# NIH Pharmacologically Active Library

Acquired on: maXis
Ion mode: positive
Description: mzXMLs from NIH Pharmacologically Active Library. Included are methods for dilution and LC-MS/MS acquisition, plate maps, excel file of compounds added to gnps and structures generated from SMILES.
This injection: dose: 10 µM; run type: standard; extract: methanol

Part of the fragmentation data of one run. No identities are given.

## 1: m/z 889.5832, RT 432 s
186.2213|100
453.2918|95
226.0671|75
240.0819|38
228.2318|37
224.0876|35
454.2949|30
437.2930|22
459.2752|22
268.0788|18
438.2994|16
250.0647|14
187.2276|12
227.0702|12
455.2992|10
251.0727|9
225.0887|8
185.2003|7
460.2658|7
269.0804|7
184.2194|6
229.2390|5

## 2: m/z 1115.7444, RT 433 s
453.2904|100
186.2222|59
226.0676|38
454.2961|34
268.0791|19
228.2325|17
240.0819|16
187.2237|11
459.2755|10
227.0676|8
229.2346|6
184.2072|6
455.2988|6
241.0852|5
250.0665|4
435.2790|4
225.0963|4
269.0717|4
685.4415|4
210.1828|3
456.2968|3
110.1460|3

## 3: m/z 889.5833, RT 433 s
453.2885|100
186.2214|92
454.2927|54
226.0631|46
228.2315|44
437.2950|38
240.0900|23
460.7674|21
133.0096|20
135.0788|18
193.0000|18
214.0263|17
367.3945|17
475.2772|17
184.1015|16
187.2258|16
57.0492|16
149.0663|15
330.8225|15
458.9748|15
228.2576|15
224.9691|14

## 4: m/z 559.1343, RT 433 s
559.1334|100
246.8808|30
380.2659|28
356.0654|27
107.0742|27
255.2342|27
507.4792|26
259.1634|25
272.8509|25
459.2819|25
228.0442|24
519.3665|24
205.1209|23
244.8928|23
64.9993|22
122.0953|22
326.1404|22
526.3203|22
122.0659|22
186.1359|22
210.0905|20
281.0416|20

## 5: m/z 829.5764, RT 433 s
755.4985|100
687.4410|25
716.4343|23
756.4988|22
218.9223|21
717.4568|21
812.5608|18
669.4240|18
473.3137|17
595.8087|17
717.4813|16
774.4914|16
385.1679|15
459.2624|15
638.4059|15
253.1748|15
409.1820|15
590.3365|15
367.1504|14
156.1369|14
163.1271|14
316.1258|13

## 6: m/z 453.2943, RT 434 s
226.0659|100
227.0717|35
240.0829|32
186.2200|20
228.2353|18
228.0734|11
224.0813|10
233.1598|10
250.0677|10
222.0688|9
94.0693|7
111.8970|7
212.0895|7
165.0774|7
102.1281|7
229.2388|7
167.9203|7
146.1357|6
176.0793|6
217.1853|6
254.0812|6
116.0487|6

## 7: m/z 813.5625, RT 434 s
810.5040|100
147.0948|84
301.2824|78
148.1138|75
685.4323|74
375.7925|68
73.9530|67
152.1266|67
504.0951|66
622.5691|61
233.1699|59
246.8620|59
252.8803|59
523.6342|58
753.9130|58
327.2951|54
347.9511|54
459.2817|53
569.8921|53
560.1183|50
565.0892|50
589.2971|50

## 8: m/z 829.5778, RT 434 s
756.5006|100
755.5004|88
685.4390|58
715.4019|33
717.4380|32
555.3335|32
716.4365|32
495.2685|25
360.7789|24
624.1791|24
739.4703|24
686.4495|23
715.4382|22
534.7182|22
460.2718|21
175.0745|20
827.9280|20
375.2140|20
668.4818|20
711.4814|20
775.4926|20
612.4058|19

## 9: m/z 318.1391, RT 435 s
141.0207|100
114.0094|67
178.1256|37
143.0202|34
116.0076|32
161.0961|29
133.0958|26
142.0239|24
115.0155|23
167.9230|18
134.1092|18
164.1100|15
107.0454|15
169.0701|15
67.0238|15
144.0228|15
103.0575|14
172.1089|14
244.1491|14
61.8860|14
136.0452|14
123.9976|13

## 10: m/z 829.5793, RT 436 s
755.4979|100
756.5134|93
829.5895|59
685.4324|45
171.1000|44
757.5194|38
686.4286|37
754.4963|36
687.4340|34
716.4392|34
717.4432|34
185.1109|28
773.5002|27
826.4975|27
187.0658|26
164.1394|26
413.3313|26
497.3927|26
243.1456|25
257.1201|25
719.4887|25
546.5281|24

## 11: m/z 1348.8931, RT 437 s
685.4325|100
686.4382|51
687.4411|16
688.4380|4
688.4609|3
685.3379|3
664.4596|2

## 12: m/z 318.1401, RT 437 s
141.0228|100
114.0121|51
143.0172|47
161.0952|46
150.1277|36
142.0312|28
105.0961|22
163.1026|21
95.0894|21
118.0816|20
95.0758|19
157.0909|19
75.9483|18
230.2013|18
116.0060|18
131.0885|17
159.0828|17
162.0998|17
73.0062|17
115.0154|17
301.1583|17
204.0477|16

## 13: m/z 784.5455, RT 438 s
122.0952|100
552.3175|32
686.4346|30
685.4429|29
118.0924|28
123.0919|21
505.3027|21
83.9159|19
296.0922|19
107.0763|19
551.3381|19
302.2127|18
124.0927|18
686.3893|18
267.1151|17
521.7689|17
607.3683|17
84.9107|16
439.2032|16
133.0831|16
207.0982|16
343.0755|16

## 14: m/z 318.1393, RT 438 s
141.0211|100
114.0093|70
161.0952|31
143.0199|28
105.0743|23
116.0060|22
142.0279|22
103.0757|19
126.0003|18
157.9702|17
138.0933|16
163.0788|15
105.0430|15
178.1229|15
313.2132|15
133.1015|14
135.0858|14
245.1328|13
284.1700|13
143.0448|13
158.8845|13
130.8630|13

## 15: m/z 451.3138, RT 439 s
224.0888|100
225.0914|45
137.1322|41
196.0730|29
247.0091|27
204.0762|24
226.0589|24
227.1885|24
144.9784|23
283.1175|23
435.2209|23
138.0653|22
191.0694|22
250.8810|21
350.1266|21
394.2675|21
431.1821|20
448.4024|20
149.1320|20
163.9925|20
222.0580|20
132.0930|19

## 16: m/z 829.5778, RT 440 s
755.4948|100
756.5032|77
829.5703|39
715.4485|33
773.5165|31
716.4393|30
811.5609|28
592.4454|26
243.1291|25
685.4700|23
757.4976|22
726.4943|19
827.5638|19
718.4453|19
727.5228|19
754.4955|17
717.4330|16
168.1372|16
688.4383|16
686.4432|15
232.1441|15
685.4300|15

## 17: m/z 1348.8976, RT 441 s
685.4330|100
686.4368|52
687.4413|17
688.4460|3

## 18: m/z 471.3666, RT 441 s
250.0611|100
362.1836|94
306.1257|85
471.3664|62
363.1886|21
269.1454|20
186.2205|17
156.0175|15
366.8377|15
225.8136|14
332.9255|14
418.2403|14
251.0522|14
301.2031|14
469.2652|14
452.3304|13
109.0979|13
123.0266|13
148.0790|13
231.1655|13
306.0688|13
371.2768|12

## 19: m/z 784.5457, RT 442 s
122.0960|100
495.2648|25
607.3773|22
107.0720|21
124.0902|17
685.4323|16
551.3322|16
496.2891|16
439.2207|12
452.3008|12
94.0326|11
104.0763|11
399.2904|11
88.1224|11
686.4366|11
496.2525|10
439.2141|10
525.2524|10
396.4162|10
68.0280|9
116.8993|9
120.1058|9

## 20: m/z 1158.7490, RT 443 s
496.2935|100
685.4356|72
686.4387|40
497.2993|24
687.4382|19
498.2880|10
607.3864|8
703.4412|8
495.8219|7
498.2012|7
514.3001|7
726.5025|6
424.3205|6
608.3772|6
688.4513|6
180.0606|6
483.2423|6
686.5309|5
115.1031|5
466.7511|5
182.8973|5
295.1548|5

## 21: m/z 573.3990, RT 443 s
573.4004|100
561.5991|25
235.0522|24
154.9480|19
406.2727|19
505.3119|18
546.5471|18
250.1692|18
252.8679|18
139.9214|17
571.4319|17
223.1093|16
178.1216|16
531.3645|16
286.2137|15
454.3564|15
457.3053|15
184.8864|15
496.2884|15
117.9584|14
349.2485|14
405.2504|14

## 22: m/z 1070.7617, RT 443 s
685.4348|100
686.4340|71
250.1823|22
221.1691|17
687.4358|16
249.1734|12
251.1824|12
409.2375|12
362.3014|12
553.7969|9
266.1698|9
108.0444|9
280.1884|9
563.6479|9
257.7270|9
155.1389|8
194.1133|8
164.1053|8
222.8061|8
358.3073|8
206.1114|8
236.1694|7

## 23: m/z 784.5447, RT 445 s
122.0969|100
685.4407|36
124.0871|27
551.3288|26
495.2573|23
123.0962|20
607.3976|18
686.4371|17
107.0688|14
452.2900|14
497.2717|13
119.0656|9
89.0648|8
62.0067|8
370.1772|8
452.8177|8
97.1088|8
749.4885|8
525.3304|8
263.0647|7
373.2547|7
428.0266|7

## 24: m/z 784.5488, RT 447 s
122.0975|100
123.0977|15
607.3884|14
495.2675|14
685.4322|13
686.4452|11
439.2017|11
124.0900|10
107.0733|9
496.2776|7
781.5369|7
608.3995|7
551.3300|7
440.1968|6
69.9589|6
219.1581|5
121.9121|5
100.8510|5
607.5007|5
110.8616|5
637.7979|5
217.1239|5

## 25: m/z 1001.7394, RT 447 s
339.2867|100
685.4325|30
340.2917|20
663.4464|14
439.2079|12
607.4028|11
495.2623|11
686.4410|10
551.3210|9
608.4008|9
496.2667|7
341.2956|6
551.3403|6
664.4461|6
341.6540|6
329.9906|5
338.9005|5
343.1308|5
552.3303|5
337.1049|4
268.7897|4
664.4659|4

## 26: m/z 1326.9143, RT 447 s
663.4503|100
551.3289|73
607.3897|71
495.2647|58
664.4589|34
552.3317|27
608.3925|24
439.1991|18
496.2632|15
609.3958|14
497.2755|8
665.4598|8
440.1964|7
661.3923|7
484.3408|6
553.3378|6
307.1109|6
327.0850|6
483.0714|5
609.4412|5
551.4525|5
442.2411|5

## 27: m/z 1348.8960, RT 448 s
685.4349|100
686.4378|45
687.4401|10

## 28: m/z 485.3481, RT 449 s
265.0534|100
265.1992|94
321.3133|89
221.1009|85
321.1385|83
357.1703|81
229.1666|75
179.1908|74
377.1920|74
453.3552|74
483.3528|74
259.1185|72
482.4852|72
215.1779|70
390.0344|68
483.4387|66
394.3622|64
157.0184|60
392.7513|58
410.3825|58
215.0962|57
413.9503|55

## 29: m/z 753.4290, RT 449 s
685.4346|100
686.4379|42
94.0712|29
749.5394|28
750.5355|23
175.9843|18
133.0187|16
687.4362|16
648.4197|16
684.1490|15
683.9356|15
216.0664|14
683.2227|14
694.1649|14
94.0925|14
497.7920|14
664.4793|13
479.2468|13
691.4257|13
323.2319|13
720.4870|13
344.7879|12

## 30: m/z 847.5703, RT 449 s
685.4378|100
185.1171|45
189.1457|42
687.4333|39
188.1052|30
686.4254|29
807.9970|28
185.1132|27
186.1285|27
183.9942|23
184.1138|23
267.0109|23
186.1711|22
182.9482|20
188.1397|20
187.0968|20
219.1756|18
487.3121|18
489.4172|18
185.0757|18
190.1296|18
187.1302|17
